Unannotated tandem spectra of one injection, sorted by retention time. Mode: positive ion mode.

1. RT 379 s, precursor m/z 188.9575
peak_list <- data.frame(m_z = c(87.2287, 106.9049, 146.7008, 147.9310, 165.9423),
  intensity = c(29, 637, 30, 999, 153))

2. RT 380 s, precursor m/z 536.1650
peak_list <- data.frame(m_z = c(110.1424, 142.8629, 149.0468, 167.0558, 171.2204, 184.0738, 203.9440, 266.3070, 281.0515, 299.0613, 348.1203, 359.0287, 415.0362, 503.1094),
  intensity = c(54, 60, 67, 90, 58, 57, 72, 65, 104, 999, 69, 105, 318, 254))

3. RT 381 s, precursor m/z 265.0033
peak_list <- data.frame(m_z = c(97.9023, 135.0522, 256.0031, 265.0035),
  intensity = c(53, 58, 922, 999))

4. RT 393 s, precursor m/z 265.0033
peak_list <- data.frame(m_z = c(177.0908, 223.9765, 237.9930, 241.9874, 255.9755, 256.0030, 265.0034),
  intensity = c(15, 40, 35, 113, 15, 719, 999))

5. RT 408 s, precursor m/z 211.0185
peak_list <- data.frame(m_z = c(55.9266, 71.9337, 95.0860, 102.9757, 173.0031, 175.1483, 193.1228, 211.0187),
  intensity = c(24, 168, 33, 26, 556, 40, 46, 999))

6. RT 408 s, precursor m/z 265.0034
peak_list <- data.frame(m_z = c(54.9403, 57.0086, 82.9968, 103.1173, 201.9046, 237.9935, 241.9884, 256.0025, 265.0036),
  intensity = c(46, 50, 41, 50, 50, 53, 89, 757, 999))

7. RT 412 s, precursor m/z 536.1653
peak_list <- data.frame(m_z = c(71.8829, 80.9483, 90.9285, 149.0451, 167.0558, 184.0752, 239.0963, 281.0522, 299.0612, 359.0310, 415.0366, 447.1176, 503.1046, 525.3153),
  intensity = c(342, 69, 58, 108, 61, 96, 84, 111, 999, 93, 417, 69, 137, 62))

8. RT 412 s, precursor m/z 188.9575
peak_list <- data.frame(m_z = c(63.1394, 65.1362, 72.1374, 72.1408, 93.1322, 97.5643, 98.4744, 106.9048, 147.9309, 165.9413, 183.5163),
  intensity = c(34, 36, 176, 30, 33, 48, 37, 567, 999, 87, 38))

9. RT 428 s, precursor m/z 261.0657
peak_list <- data.frame(m_z = c(202.1844, 245.9020),
  intensity = c(999, 870))

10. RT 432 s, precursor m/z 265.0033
peak_list <- data.frame(m_z = c(72.9867, 174.9605, 241.9882, 250.7373, 256.0031, 265.0037),
  intensity = c(41, 48, 72, 56, 684, 999))

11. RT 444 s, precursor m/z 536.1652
peak_list <- data.frame(m_z = c(70.9063, 167.0558, 184.0737, 233.8778, 281.0522, 299.0619, 359.0307, 367.6783, 390.2175, 415.0364, 503.1087),
  intensity = c(44, 104, 70, 54, 198, 999, 108, 62, 57, 314, 197))

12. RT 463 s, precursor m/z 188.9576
peak_list <- data.frame(m_z = c(106.9049, 147.9310, 159.0309, 165.9420),
  intensity = c(506, 999, 54, 101))

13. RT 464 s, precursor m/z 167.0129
peak_list <- data.frame(m_z = c(71.0567, 71.0599, 71.0638, 82.9900, 84.9604, 102.9709, 136.8751),
  intensity = c(109, 728, 96, 134, 999, 119, 63))

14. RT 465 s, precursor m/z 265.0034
peak_list <- data.frame(m_z = c(223.9768, 237.9922, 241.9870, 256.0032, 265.0035),
  intensity = c(20, 34, 122, 759, 999))

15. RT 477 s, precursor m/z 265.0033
peak_list <- data.frame(m_z = c(67.9009, 79.8985, 256.0035, 265.0033),
  intensity = c(47, 42, 732, 999))

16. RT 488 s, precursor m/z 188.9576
peak_list <- data.frame(m_z = c(59.0500, 106.9050, 147.9311, 165.9417),
  intensity = c(28, 545, 999, 116))

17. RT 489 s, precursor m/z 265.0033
peak_list <- data.frame(m_z = c(66.9182, 128.1141, 241.9876, 256.0034, 265.0035),
  intensity = c(54, 53, 81, 959, 999))

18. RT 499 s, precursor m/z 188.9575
peak_list <- data.frame(m_z = c(106.9050, 115.0395, 147.9312, 165.9408, 188.9592),
  intensity = c(576, 23, 999, 142, 24))

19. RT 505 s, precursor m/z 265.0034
peak_list <- data.frame(m_z = c(72.4372, 72.4408, 77.6680, 78.6794, 90.2852, 107.6568, 125.6985, 140.6805, 144.4992, 154.2654, 210.5073, 241.9870, 256.0028, 265.0031),
  intensity = c(204, 53, 48, 51, 52, 46, 46, 54, 45, 53, 55, 69, 908, 999))

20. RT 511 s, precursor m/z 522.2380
peak_list <- data.frame(m_z = c(71.0450, 71.9320, 164.2050, 184.0735, 268.2896, 271.9028, 305.0175, 386.3926, 393.0858, 449.1493, 480.3087, 503.8742),
  intensity = c(42, 39, 47, 92, 45, 43, 44, 47, 264, 999, 48, 49))

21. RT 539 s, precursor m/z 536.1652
peak_list <- data.frame(m_z = c(101.8809, 167.0552, 184.0736, 281.0530, 299.0618, 336.9184, 359.0296, 364.1254, 415.0361, 503.1080),
  intensity = c(42, 183, 83, 108, 999, 46, 67, 54, 332, 219))

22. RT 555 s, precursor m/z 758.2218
peak_list <- data.frame(m_z = c(93.9218, 110.0770, 184.0737, 299.0618, 355.0684, 359.0290, 379.1137, 381.6907, 404.2811, 415.0399, 429.0871, 503.1115, 505.6749),
  intensity = c(62, 64, 999, 545, 237, 93, 95, 84, 72, 79, 115, 269, 78))

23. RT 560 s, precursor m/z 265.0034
peak_list <- data.frame(m_z = c(100.8746, 143.9946, 190.1299, 241.9891, 256.0034, 265.0032),
  intensity = c(43, 45, 42, 70, 827, 999))

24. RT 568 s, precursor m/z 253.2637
peak_list <- data.frame(m_z = c(65.0926, 165.0550, 193.1232, 197.0816, 221.1176, 225.1488, 253.2635),
  intensity = c(53, 142, 325, 106, 271, 88, 999))

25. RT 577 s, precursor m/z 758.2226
peak_list <- data.frame(m_z = c(65.0504, 148.9645, 167.0561, 183.1738, 184.0734, 281.0484, 299.0618, 359.0283, 403.7752, 429.0894, 503.1136, 656.0771, 723.8793),
  intensity = c(39, 45, 44, 48, 999, 49, 281, 67, 62, 201, 71, 59, 87))

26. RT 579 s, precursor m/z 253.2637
peak_list <- data.frame(m_z = c(80.9808, 136.8463, 163.0143, 214.8154, 253.2635),
  intensity = c(61, 61, 58, 69, 999))

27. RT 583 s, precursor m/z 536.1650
peak_list <- data.frame(m_z = c(89.9938, 108.0090, 125.0181, 184.0743, 239.0955, 267.1001, 281.0518, 299.0623, 359.0287, 415.0368, 435.1899, 503.1086),
  intensity = c(46, 42, 50, 273, 83, 46, 104, 999, 90, 294, 55, 285))

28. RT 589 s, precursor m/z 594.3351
peak_list <- data.frame(m_z = c(76.0919, 86.0971, 170.1920, 184.0738, 268.0163, 284.1070, 293.6787, 594.3363),
  intensity = c(41, 40, 36, 222, 45, 310, 42, 999))

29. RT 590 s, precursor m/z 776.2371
peak_list <- data.frame(m_z = c(104.1077, 184.0733, 385.2734, 460.7060, 568.3387, 617.4803, 657.2297, 723.8131),
  intensity = c(31, 999, 370, 33, 141, 38, 64, 40))

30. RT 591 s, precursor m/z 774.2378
peak_list <- data.frame(m_z = c(104.1077, 184.0735, 298.3542, 308.9390, 332.1252, 346.9926, 355.0722, 385.2736, 402.2122, 568.3391, 595.3445, 657.2260, 712.8324, 723.7719),
  intensity = c(70, 999, 37, 70, 36, 39, 41, 391, 38, 193, 41, 180, 39, 53))

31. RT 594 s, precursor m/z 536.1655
peak_list <- data.frame(m_z = c(62.0378, 62.9812, 65.9467, 137.0417, 167.0565, 184.0744, 281.0517, 299.0623, 415.0376, 503.1073, 515.2712),
  intensity = c(42, 38, 41, 53, 84, 238, 109, 999, 197, 306, 56))

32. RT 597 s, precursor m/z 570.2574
peak_list <- data.frame(m_z = c(104.1075, 105.1112, 184.0733, 185.0776, 186.0786, 227.2013, 284.1066, 365.2337, 371.2287, 385.2739, 509.2051, 535.3199, 552.3361, 570.2552),
  intensity = c(493, 130, 781, 187, 90, 146, 273, 47, 34, 165, 44, 35, 129, 999))

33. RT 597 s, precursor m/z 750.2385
peak_list <- data.frame(m_z = c(72.0588, 104.1075, 184.0734, 270.2807, 281.1296, 308.9385, 318.1794, 361.2738, 429.2135, 436.8192, 526.3352, 544.3389, 633.2318, 723.8721),
  intensity = c(219, 75, 999, 44, 44, 157, 50, 524, 50, 43, 46, 227, 388, 74))

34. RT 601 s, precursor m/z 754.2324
peak_list <- data.frame(m_z = c(104.1080, 140.9108, 184.0733, 310.9337, 361.2728, 449.2838, 468.1519, 544.3418, 548.9604, 570.2601, 635.2307, 723.6790, 723.7910, 743.4393),
  intensity = c(86, 54, 999, 54, 521, 60, 57, 209, 60, 69, 206, 59, 83, 55))

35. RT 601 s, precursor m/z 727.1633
peak_list <- data.frame(m_z = c(59.9495, 94.9923, 184.0736, 330.9200, 337.2721, 409.8343, 511.7188, 691.1877, 723.6483),
  intensity = c(54, 60, 999, 110, 75, 73, 73, 830, 92))

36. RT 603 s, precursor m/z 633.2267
peak_list <- data.frame(m_z = c(70.9632, 104.1077, 130.9984, 184.0732, 200.2152, 273.9683, 290.9736, 315.9435, 328.9872, 346.9981, 427.7552, 496.8885, 612.3882, 633.2287),
  intensity = c(999, 425, 74, 545, 69, 77, 124, 69, 244, 121, 73, 83, 101, 121))

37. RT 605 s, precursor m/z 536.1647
peak_list <- data.frame(m_z = c(64.0450, 74.0192, 130.8600, 158.9853, 167.0558, 171.0879, 184.0735, 251.0823, 281.0491, 299.0618, 359.0293, 400.4207, 415.0359, 503.1067),
  intensity = c(40, 45, 42, 43, 199, 44, 333, 49, 161, 999, 98, 56, 337, 310))

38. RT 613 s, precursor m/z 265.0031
peak_list <- data.frame(m_z = c(113.9845, 148.8610, 228.2852, 256.0031, 265.0035),
  intensity = c(44, 40, 47, 622, 999))

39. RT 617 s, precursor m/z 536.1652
peak_list <- data.frame(m_z = c(93.9038, 149.0449, 167.0558, 184.0733, 281.0515, 299.0620, 359.0278, 415.0364, 503.1062),
  intensity = c(47, 63, 89, 461, 122, 999, 96, 329, 185))

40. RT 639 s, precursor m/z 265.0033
peak_list <- data.frame(m_z = c(98.9491, 175.0679, 241.9877, 256.0034, 265.0034),
  intensity = c(46, 49, 110, 789, 999))

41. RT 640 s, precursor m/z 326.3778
peak_list <- data.frame(m_z = c(71.0863, 78.9654, 121.0943, 183.1017, 308.2951, 326.3785),
  intensity = c(91, 32, 36, 383, 57, 999))

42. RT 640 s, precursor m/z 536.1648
peak_list <- data.frame(m_z = c(149.0453, 167.0554, 184.0736, 191.8862, 239.0950, 281.0518, 299.0615, 359.0295, 415.0369, 503.1068),
  intensity = c(60, 49, 99, 42, 77, 160, 999, 99, 312, 175))

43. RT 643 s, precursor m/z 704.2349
peak_list <- data.frame(m_z = c(74.0684, 184.0734, 227.9511, 248.0390, 313.2730, 430.9400, 496.3394, 585.2294, 587.2284, 607.7620),
  intensity = c(33, 999, 32, 40, 621, 42, 46, 181, 74, 46))

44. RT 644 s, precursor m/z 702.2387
peak_list <- data.frame(m_z = c(89.0606, 133.0863, 177.1132, 184.0735, 308.9378, 313.2737, 421.1857, 468.8067, 496.3412, 501.7419, 518.3220, 585.2271, 604.5381, 648.6730),
  intensity = c(80, 176, 54, 843, 172, 999, 45, 45, 198, 49, 92, 435, 202, 47))

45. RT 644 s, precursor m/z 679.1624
peak_list <- data.frame(m_z = c(69.9880, 149.0232, 184.0736, 215.8251, 326.3160, 330.9208, 348.9325, 643.1863),
  intensity = c(52, 80, 698, 53, 45, 100, 50, 999))

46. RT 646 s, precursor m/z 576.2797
peak_list <- data.frame(m_z = c(59.0687, 88.0513, 125.9283, 184.0727, 263.3244, 459.2462, 459.9655, 468.0162, 479.3904, 518.3230),
  intensity = c(28, 32, 34, 252, 37, 273, 37, 36, 52, 999))

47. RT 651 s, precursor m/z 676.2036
peak_list <- data.frame(m_z = c(71.0380, 71.0413, 104.1074, 150.1545, 154.9802, 184.0733, 203.8635, 313.2753, 363.8950, 496.1090),
  intensity = c(100, 746, 63, 55, 53, 999, 54, 125, 67, 69))

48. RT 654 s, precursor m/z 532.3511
peak_list <- data.frame(m_z = c(63.0433, 72.9464, 177.1114, 184.0734, 312.8709, 397.4786, 435.3680),
  intensity = c(57, 55, 67, 235, 71, 67, 999))

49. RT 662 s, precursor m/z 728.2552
peak_list <- data.frame(m_z = c(104.1076, 168.0947, 184.0734, 217.9036, 287.2015, 308.9387, 339.2893, 346.9981, 504.3394, 522.3536, 544.3371, 611.2440, 715.3430, 723.7790),
  intensity = c(54, 26, 643, 27, 29, 138, 999, 29, 36, 135, 34, 459, 31, 35))

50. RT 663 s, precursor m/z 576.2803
peak_list <- data.frame(m_z = c(70.9921, 70.9964, 104.1074, 184.0737, 330.9854, 459.2481, 479.3956, 518.3218),
  intensity = c(32, 193, 372, 110, 20, 199, 33, 999))

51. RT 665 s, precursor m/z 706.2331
peak_list <- data.frame(m_z = c(104.1074, 184.0735, 310.9356, 313.2737, 348.9961, 478.3279, 496.3399, 498.3452, 518.3266, 585.2281, 587.2265, 589.2297, 670.2023),
  intensity = c(232, 556, 70, 114, 21, 155, 486, 67, 23, 399, 999, 67, 76))

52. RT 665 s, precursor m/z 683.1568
peak_list <- data.frame(m_z = c(104.1074, 184.0735, 255.0641, 285.7648, 290.9275, 296.2018, 308.9383, 334.9150, 339.2892, 522.3503, 611.2419, 645.0790, 645.1835, 647.1835),
  intensity = c(266, 755, 41, 39, 45, 39, 65, 40, 859, 42, 163, 47, 999, 548))

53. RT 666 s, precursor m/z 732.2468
peak_list <- data.frame(m_z = c(71.0043, 71.0086, 104.1075, 184.0732, 310.9364, 312.9329, 339.2897, 340.2930, 341.2956, 522.3566, 585.2286, 611.2418, 613.2405, 723.6813),
  intensity = c(99, 234, 52, 805, 134, 50, 999, 58, 51, 210, 35, 139, 332, 36))

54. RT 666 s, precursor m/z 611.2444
peak_list <- data.frame(m_z = c(86.0975, 104.1074, 184.0736, 240.0982, 290.9730, 299.0599, 328.9873, 346.9994, 355.0699, 356.0710, 441.0038, 475.2504, 555.2166, 611.2440),
  intensity = c(68, 615, 607, 48, 206, 55, 327, 397, 308, 457, 53, 215, 432, 999))

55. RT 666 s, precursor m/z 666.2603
peak_list <- data.frame(m_z = c(59.0502, 78.0028, 104.1072, 184.0736, 191.0513, 274.7148, 308.9389, 554.4551, 585.2283),
  intensity = c(35, 31, 264, 660, 34, 35, 144, 43, 999))

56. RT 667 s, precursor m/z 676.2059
peak_list <- data.frame(m_z = c(66.9837, 104.1077, 184.0734, 185.0772, 219.9602, 293.1866, 496.3382, 585.2272, 587.2291),
  intensity = c(31, 81, 999, 44, 43, 38, 180, 164, 45))

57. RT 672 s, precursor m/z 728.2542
peak_list <- data.frame(m_z = c(104.1076, 184.0734, 308.9392, 339.2893, 346.9984, 504.3437, 522.3558, 611.2446, 718.0388, 723.7451),
  intensity = c(103, 618, 151, 999, 26, 34, 187, 350, 20, 23))

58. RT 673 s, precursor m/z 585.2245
peak_list <- data.frame(m_z = c(86.0973, 104.1074, 184.0739, 273.9702, 286.9772, 287.9258, 290.9727, 328.9874, 334.1518, 346.9976, 449.2341, 526.1537, 529.2023, 585.2287),
  intensity = c(34, 494, 186, 39, 48, 39, 261, 312, 27, 342, 191, 101, 409, 999))

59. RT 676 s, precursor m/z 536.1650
peak_list <- data.frame(m_z = c(71.9493, 71.9535, 126.8376, 132.9730, 184.0745, 197.0809, 281.0515, 287.1635, 299.0618, 359.0249, 415.0358, 503.1069),
  intensity = c(98, 219, 50, 49, 115, 54, 193, 57, 999, 96, 333, 210))

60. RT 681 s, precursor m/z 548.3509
peak_list <- data.frame(m_z = c(86.0970, 184.0733, 284.1069, 548.3521),
  intensity = c(30, 406, 299, 999))

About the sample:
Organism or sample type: Mus musculus
Acquired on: Q Exactive
Material: whole brain
Extract: chloroform lipid extract, 3x diluted
Genotype: wild type
Title: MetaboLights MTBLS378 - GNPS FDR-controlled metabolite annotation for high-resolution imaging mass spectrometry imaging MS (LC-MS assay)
